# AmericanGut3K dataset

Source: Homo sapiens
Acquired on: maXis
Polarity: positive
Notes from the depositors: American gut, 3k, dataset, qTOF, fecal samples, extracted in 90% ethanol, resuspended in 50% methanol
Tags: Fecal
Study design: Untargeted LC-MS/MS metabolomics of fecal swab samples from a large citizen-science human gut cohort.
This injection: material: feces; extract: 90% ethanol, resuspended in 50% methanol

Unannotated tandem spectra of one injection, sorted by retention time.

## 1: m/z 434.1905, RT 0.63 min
Peak m/z,Rel. Int.
96.080,86
116.069,89
156.101,86
160.121,83
169.043,132
169.101,79
176.074,132
184.108,89
217.059,79
227.202,96
246.123,149
262.881,83
283.079,99
302.179,79
303.086,79
304.107,99
317.068,116
329.076,79
332.072,112
349.131,119
376.180,83
381.015,96
388.165,109
408.948,92
416.163,99
418.191,92
423.073,109
434.196,1000

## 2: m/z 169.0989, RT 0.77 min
Peak m/z,Rel. Int.
84.962,52
107.012,92
120.082,112
121.078,60
122.087,199
133.074,95
138.041,70
139.088,77
146.102,80
149.966,72
151.085,77
153.066,80
169.098,1000

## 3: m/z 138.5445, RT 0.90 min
Peak m/z,Rel. Int.
92.023,168
93.063,116
94.069,71
113.026,129
117.044,132
121.076,68
126.045,1000
135.050,193

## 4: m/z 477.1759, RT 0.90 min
Peak m/z,Rel. Int.
84.079,64
146.066,64
217.111,138
218.071,144
219.112,72
219.129,93
220.993,69
233.062,64
241.117,64
251.105,82
254.130,88
258.065,221
259.189,88
276.076,463
277.080,186
280.136,104
285.155,88
293.102,69
297.154,72
317.042,64
342.141,66
366.054,66
375.932,72
429.143,74
459.171,98
460.169,106
474.203,69
477.176,1000

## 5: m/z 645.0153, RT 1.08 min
Peak m/z,Rel. Int.
154.090,657
227.105,714
256.124,829
266.037,771
325.103,886
346.152,628
352.005,971
386.778,571
388.980,571
403.899,743
436.030,628
445.097,657
455.913,657
460.002,514
482.042,486
485.514,743
493.842,514
497.762,628
499.927,600
507.064,457
539.040,457
544.281,657
572.657,543
572.785,829
588.823,457
592.902,714
626.499,1000

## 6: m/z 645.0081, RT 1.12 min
Peak m/z,Rel. Int.
191.083,449
240.954,372
287.110,269
318.902,308
325.158,256
327.049,244
329.187,269
359.106,244
379.444,205
396.097,295
405.027,410
409.055,282
422.054,372
423.717,397
444.188,256
479.133,244
484.045,256
488.775,218
495.467,256
501.151,295
507.470,436
510.437,397
527.667,333
569.061,295
599.154,218
605.463,244
645.003,1000

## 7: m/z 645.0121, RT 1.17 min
Peak m/z,Rel. Int.
166.084,623
261.999,434
297.129,321
315.016,736
325.146,358
336.065,396
337.030,434
356.142,358
365.363,905
419.204,547
449.669,358
470.926,528
477.084,623
495.036,396
505.834,453
510.905,340
555.958,453
576.004,415
581.063,302
599.155,453
602.818,434
603.020,377
618.994,302
623.176,396
645.014,1000

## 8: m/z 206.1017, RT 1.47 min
Peak m/z,Rel. Int.
97.063,80
102.081,80
118.062,97
118.941,70
128.952,90
131.069,113
145.929,83
146.061,443
159.088,70
160.092,97
170.064,93
184.965,53
188.017,90
188.071,1000
189.084,163
206.101,107

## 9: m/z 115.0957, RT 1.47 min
Peak m/z,Rel. Int.
77.016,204
96.083,504
115.098,1000

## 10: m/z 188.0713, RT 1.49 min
Peak m/z,Rel. Int.
114.103,77
114.973,49
116.997,69
118.054,60
118.944,71
119.975,47
128.959,91
129.968,66
141.940,58
142.031,129
143.030,69
144.061,102
146.042,132
146.062,909
146.934,63
158.966,77
160.975,52
163.942,151
165.961,63
169.097,80
170.056,113
177.953,58
188.072,1000

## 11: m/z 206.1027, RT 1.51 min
Peak m/z,Rel. Int.
115.053,36
118.071,58
146.061,451
160.076,57
188.071,1000
189.069,74
199.130,33

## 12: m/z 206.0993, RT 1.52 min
Peak m/z,Rel. Int.
117.058,58
118.066,235
122.944,40
132.082,126
143.070,41
144.081,195
146.061,805
147.061,89
159.093,195
168.920,30
170.060,36
179.000,31
188.071,1000
189.074,114

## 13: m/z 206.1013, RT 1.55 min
Peak m/z,Rel. Int.
117.062,38
118.067,84
132.083,45
142.066,39
143.074,98
144.082,111
146.061,351
159.091,61
188.071,1000
189.072,68

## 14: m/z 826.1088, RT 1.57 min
Peak m/z,Rel. Int.
113.104,81
146.063,67
188.072,475
189.075,129
205.059,70
205.101,348
206.094,65
248.922,81
267.947,93
288.822,67
289.957,73
331.993,65
351.953,70
454.982,62
457.994,104
495.698,90
534.956,65
538.880,90
610.105,93
616.107,76
621.005,79
621.963,73
622.032,1000
623.030,132
672.941,70
718.484,81
754.279,76
762.327,104

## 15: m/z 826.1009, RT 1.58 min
Peak m/z,Rel. Int.
132.081,85
143.074,64
146.060,197
188.072,130
189.073,85
205.096,149
206.095,64
259.013,85
365.003,106
399.999,77
425.858,77
456.990,82
457.971,64
497.002,101
540.133,69
558.011,112
600.163,149
613.817,66
621.946,114
622.023,1000
623.026,157
644.032,72
649.945,69
661.010,88
715.260,77
735.537,66
762.799,72
766.072,77

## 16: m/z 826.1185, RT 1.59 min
Peak m/z,Rel. Int.
146.066,67
188.074,219
205.099,354
244.922,46
268.944,53
288.949,55
331.949,46
351.957,80
383.187,43
386.421,87
393.969,82
421.294,67
455.994,46
510.985,48
520.933,48
538.478,72
541.021,51
549.923,55
552.984,75
621.897,89
622.028,1000
623.017,77
644.488,53
648.424,60
673.170,46
687.008,51
688.241,70
705.969,46

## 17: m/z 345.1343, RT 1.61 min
Peak m/z,Rel. Int.
85.013,89
95.015,80
120.045,74
131.003,83
132.043,234
150.055,109
153.021,89
171.122,160
174.897,86
175.127,86
178.074,71
189.091,71
205.902,109
215.143,68
217.081,112
232.084,89
247.922,74
258.979,109
259.078,80
262.108,80
276.892,71
278.954,95
297.967,86
301.148,101
302.934,98
327.203,92
343.227,80
345.132,1000

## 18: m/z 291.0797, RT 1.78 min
Peak m/z,Rel. Int.
81.071,82
108.052,51
148.121,92
151.081,107
156.020,102
159.037,61
175.047,64
181.052,74
185.015,48
189.083,54
203.039,51
206.912,61
206.989,59
207.095,54
207.935,71
231.082,125
241.006,51
244.120,56
245.116,54
251.073,89
258.076,66
265.096,77
271.953,46
274.064,82
278.870,61
289.090,1000
291.081,748

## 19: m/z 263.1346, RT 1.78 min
Peak m/z,Rel. Int.
84.083,59
86.097,115
109.031,47
114.056,30
123.080,36
130.052,59
133.107,40
151.038,36
198.119,30
198.996,39
199.116,30
201.029,33
216.080,42
222.843,38
242.032,34
244.123,33
248.264,41
253.121,35
261.133,1000
263.135,333

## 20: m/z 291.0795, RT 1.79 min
Peak m/z,Rel. Int.
84.084,48
96.934,66
102.055,52
107.054,52
116.959,41
117.057,41
118.904,48
120.043,36
132.107,76
151.030,50
159.030,36
159.059,55
177.047,36
187.879,53
192.014,37
205.059,53
225.066,39
231.080,64
249.039,46
251.087,36
260.876,48
265.097,103
266.101,43
267.016,50
277.931,36
289.090,1000
289.227,59
291.080,561

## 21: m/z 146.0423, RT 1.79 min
Peak m/z,Rel. Int.
97.989,190
117.041,340
118.999,105
121.968,137
126.046,451
133.013,177
135.044,183
136.078,170
146.040,1000

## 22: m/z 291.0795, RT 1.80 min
Peak m/z,Rel. Int.
88.037,35
122.098,37
144.986,37
155.020,30
217.137,35
221.068,79
228.020,61
231.085,149
231.857,34
232.098,41
233.095,53
233.158,43
247.049,38
249.046,34
251.078,32
254.063,34
270.877,47
288.917,37
289.090,1000
291.083,494

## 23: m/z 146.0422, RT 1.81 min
Peak m/z,Rel. Int.
88.989,120
95.027,124
100.995,167
108.956,124
113.037,94
114.970,94
116.955,103
117.040,261
122.020,77
126.045,761
129.034,218
132.984,150
133.032,265
146.043,1000

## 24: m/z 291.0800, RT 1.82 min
Peak m/z,Rel. Int.
159.039,37
210.025,32
221.069,33
228.100,32
231.082,81
246.054,31
289.052,47
289.089,1000
291.084,378

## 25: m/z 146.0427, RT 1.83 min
Peak m/z,Rel. Int.
101.060,34
111.022,68
115.006,58
117.043,96
122.041,73
124.025,83
126.045,328
132.984,47
133.032,64
143.008,49
143.031,55
146.043,1000

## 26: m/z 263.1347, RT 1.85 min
Peak m/z,Rel. Int.
261.131,1000
263.135,246

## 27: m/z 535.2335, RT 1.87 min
Peak m/z,Rel. Int.
108.045,41
109.027,44
134.104,32
151.087,33
195.080,46
228.081,37
228.107,42
231.159,32
239.099,43
261.136,159
277.105,58
291.070,43
292.916,39
297.093,1000
298.093,107
299.093,42
299.691,35
321.114,39
326.090,37
341.014,36
358.963,36
373.209,32
391.926,35
482.988,51
486.522,38
533.265,31

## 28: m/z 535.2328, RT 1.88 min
Peak m/z,Rel. Int.
138.088,65
191.957,124
193.092,61
194.966,61
195.057,61
196.064,63
198.095,51
234.125,58
256.117,61
261.144,70
268.170,72
283.118,65
297.092,1000
298.100,191
329.084,75
372.148,72
374.054,65
398.041,77
403.123,68
409.079,68
426.962,77
428.652,119
454.053,61
455.065,54
457.557,68
490.266,61
519.182,54
533.179,63

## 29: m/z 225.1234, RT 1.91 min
Peak m/z,Rel. Int.
84.077,69
95.048,80
97.970,75
105.072,64
116.074,89
130.080,89
133.965,61
134.047,72
134.098,1000
141.964,78
147.113,83
154.075,72
161.110,568
162.109,97
165.052,64
168.047,55
179.120,197
180.123,66
184.928,47
196.083,58
197.129,421
206.079,53
208.040,78
217.025,55
220.109,55
225.126,861

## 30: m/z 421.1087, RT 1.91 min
Peak m/z,Rel. Int.
106.048,61
115.006,75
142.049,66
145.058,75
160.079,61
190.972,68
191.057,73
197.125,78
199.072,121
199.096,63
215.133,56
245.072,66
248.090,58
250.155,78
261.130,51
266.009,56
267.097,70
275.159,53
324.092,61
355.000,78
356.033,58
359.157,70
375.194,58
376.177,56
381.153,53
386.132,53
419.156,53
421.111,1000
